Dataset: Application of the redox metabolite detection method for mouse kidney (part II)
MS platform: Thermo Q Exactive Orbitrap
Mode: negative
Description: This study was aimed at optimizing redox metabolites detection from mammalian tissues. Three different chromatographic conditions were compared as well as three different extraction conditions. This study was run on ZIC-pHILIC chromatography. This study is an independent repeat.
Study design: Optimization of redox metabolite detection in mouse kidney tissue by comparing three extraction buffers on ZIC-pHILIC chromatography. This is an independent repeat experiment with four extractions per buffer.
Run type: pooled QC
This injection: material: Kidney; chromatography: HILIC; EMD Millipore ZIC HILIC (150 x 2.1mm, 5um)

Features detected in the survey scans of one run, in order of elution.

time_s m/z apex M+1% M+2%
196 146.025 9.4e4 - -
196 145.070 9.1e4 - -
196 151.993 9.0e4 - -
196 137.024 8.3e4 - -
196 180.996 7.4e4 - -
196 174.077 7.1e4 - -
196 88.988 6.0e4 - -
196 305.212 5.9e4 - -
196 367.981 5.0e4 - -
196 239.128 4.7e4 - -
198 135.945 5.5e5 - -
198 151.040 3.0e5 - -
198 199.997 2.4e5 - -
198 194.011 2.2e5 - -
198 135.986 1.9e5 - -
198 103.999 1.8e5 - -
198 111.009 1.5e5 - -
198 426.961 8.7e4 - -
198 148.023 7.9e4 - -
198 554.884 7.2e4 - -
198 240.870 6.6e4 - -
198 249.170 6.6e4 - -
198 280.236 6.2e4 - -
198 285.977 5.1e4 - -
199 167.994 2.9e5 - -
199 306.964 9.9e4 - -
199 113.024 8.8e4 - -
199 169.123 7.6e4 - -
199 156.941 6.9e4 - -
199 344.035 6.8e4 - -
199 207.139 6.4e4 - -
199 404.929 6.2e4 - -
199 277.144 6.1e4 - -
199 110.025 5.6e4 - -
199 221.118 5.5e4 - -
199 221.182 5.4e4 - -
199 532.901 5.0e4 - -
199 694.894 4.8e4 - -
199 336.899 4.6e4 - -
201 125.900 9.4e4 - -
201 149.991 6.7e4 - -
201 131.071 6.2e4 - -
201 127.040 6.0e4 - -
201 431.931 5.7e4 - -
202 248.079 1.2e5 - -
202 134.047 4.0e5 - -
202 488.911 1.2e5 - -
202 430.940 1.0e5 - -
202 213.012 9.9e4 - -
202 321.156 9.3e4 - -
202 244.985 6.2e4 - -
202 175.025 6.0e4 - -
202 450.914 5.3e4 - -
202 220.936 5.0e4 - -
204 404.193 3.8e5 - -
204 231.077 1.5e5 - -
204 151.051 1.4e5 - -
204 190.970 1.3e5 - -
204 170.958 1.3e5 - -
204 120.009 1.1e5 - -
204 431.031 7.4e4 - -
204 280.207 6.3e4 - -
204 133.066 5.5e4 - -
204 413.954 4.9e4 - -
205 448.919 4.4e5 - -
205 338.957 4.6e5 18 13
205 268.046 4.5e5 - -
205 289.953 3.7e5 16 -
205 382.947 2.0e5 - -
205 185.960 1.9e5 - -
205 135.056 1.4e5 - -
205 464.893 9.3e4 - -
205 459.326 6.3e4 - -
205 302.967 6.1e4 - -
207 87.045 5.4e5 - -
207 291.956 1.6e5 - -
207 261.958 1.6e5 - -
207 449.922 1.1e5 - -
208 96.977 4.1e5 - -
208 229.954 3.0e5 - -
208 430.928 2.7e5 - -
208 123.986 2.5e5 - -
208 254.698 1.9e5 - -
208 418.943 1.1e5 - -
208 395.995 1.0e5 - -
208 225.149 9.1e4 - -
208 415.099 8.9e4 - -
210 156.959 3.7e5 - -
210 136.004 2.8e5 - -
210 456.940 2.0e5 - -
210 335.134 1.3e5 - -
210 425.102 1.3e5 - -
211 432.921 1.7e5 - -
211 343.967 1.2e5 - -
213 230.946 3.9e5 - -
213 531.942 2.6e5 - -
213 277.995 2.6e5 - -
213 153.989 2.4e5 - -
214 395.007 5.1e5 - -
214 394.915 3.4e5 - -
214 228.008 2.4e5 - -
215 417.951 3.6e5 - -
217 394.756 3.6e5 - -
218 258.007 4.4e5 - -
218 309.984 4.3e5 - -
218 395.179 3.8e5 - -
220 261.996 4.6e5 - -
221 277.984 5.2e5 - -
225 394.915 4.3e5 - -
231 395.175 4.0e5 - -
243 237.125 5.5e5 - -
243 258.095 5.5e5 - -
243 266.090 5.2e5 - -
243 241.974 5.2e5 - -
243 432.921 5.0e5 - -
243 395.180 4.7e5 - -
243 283.264 4.7e5 - -
245 395.023 5.1e5 - -
246 258.007 4.9e5 - -
249 395.995 2.3e5 - -
249 258.003 3.4e5 - -
249 284.268 1.2e5 - -
250 604.001 7.0e4 - -
250 155.993 5.4e5 - -
250 184.961 5.3e5 - -
250 253.217 4.8e5 - -
250 87.009 3.8e5 - -
250 201.001 3.1e5 - -
250 155.046 3.1e5 - -
250 279.233 2.6e5 - -
250 130.051 2.5e5 - -
250 258.093 2.4e5 - -
250 201.992 2.3e5 - -
250 259.963 2.3e5 - -
250 261.991 2.3e5 - -
250 277.995 2.0e5 - -
250 394.900 1.6e5 - -
250 481.972 1.5e5 - -
252 813.925 3.1e5 - -
252 80.965 2.7e5 - -
252 372.957 2.0e5 - -
252 259.018 1.4e5 - -
253 101.061 3.9e5 - -
253 262.153 1.5e5 - -
253 255.098 1.3e5 - -
253 188.093 1.3e5 - -
255 343.967 1.0e5 - -
255 288.917 2.3e5 - -
255 273.000 1.8e5 - -
256 87.045 3.5e5 - -
256 96.977 3.3e5 - -
256 129.056 2.4e5 - -
256 382.965 2.2e5 - -
256 122.035 1.8e5 - -
256 158.127 1.6e5 - -
256 117.056 1.6e5 - -
256 72.970 1.3e5 - -
256 155.108 1.1e5 - -
256 250.145 9.5e4 - -
256 428.932 9.1e4 - -
256 261.996 6.3e4 - -
257 394.757 5.8e4 - -
258 73.029 4.1e5 - -
258 117.019 4.0e5 - -
258 584.977 3.6e5 27 -
258 506.948 2.0e5 - -
258 395.995 1.2e5 - -
258 149.097 9.7e4 - -
258 127.076 9.2e4 - -
258 233.986 8.6e4 - -
258 226.008 7.8e4 - -
258 227.129 6.7e4 - -
258 297.883 5.3e4 - -
259 257.970 3.1e5 - -
259 143.071 1.6e5 - -
259 162.002 1.0e5 - -
259 244.985 9.9e4 - -
259 125.061 5.6e4 - -
259 458.902 5.3e4 - -
260 335.017 7.4e4 - -
261 116.934 1.6e5 - -
261 128.035 1.5e5 - -
261 207.087 1.1e5 - -
261 129.031 1.0e5 - -
261 472.942 9.9e4 - -
261 131.035 7.6e4 - -
261 365.992 6.0e4 - -
261 538.884 5.0e4 - -
262 350.009 2.6e5 21 -
262 352.991 1.2e5 - -
262 277.943 8.1e4 - -
262 228.979 6.3e4 - -
262 661.121 6.0e4 - -
262 249.171 5.3e4 - -
264 171.066 1.4e5 - -
264 161.009 8.7e4 - -
264 189.004 7.9e4 - -
264 223.134 7.7e4 - -
264 157.051 7.7e4 - -
264 450.923 5.9e4 - -
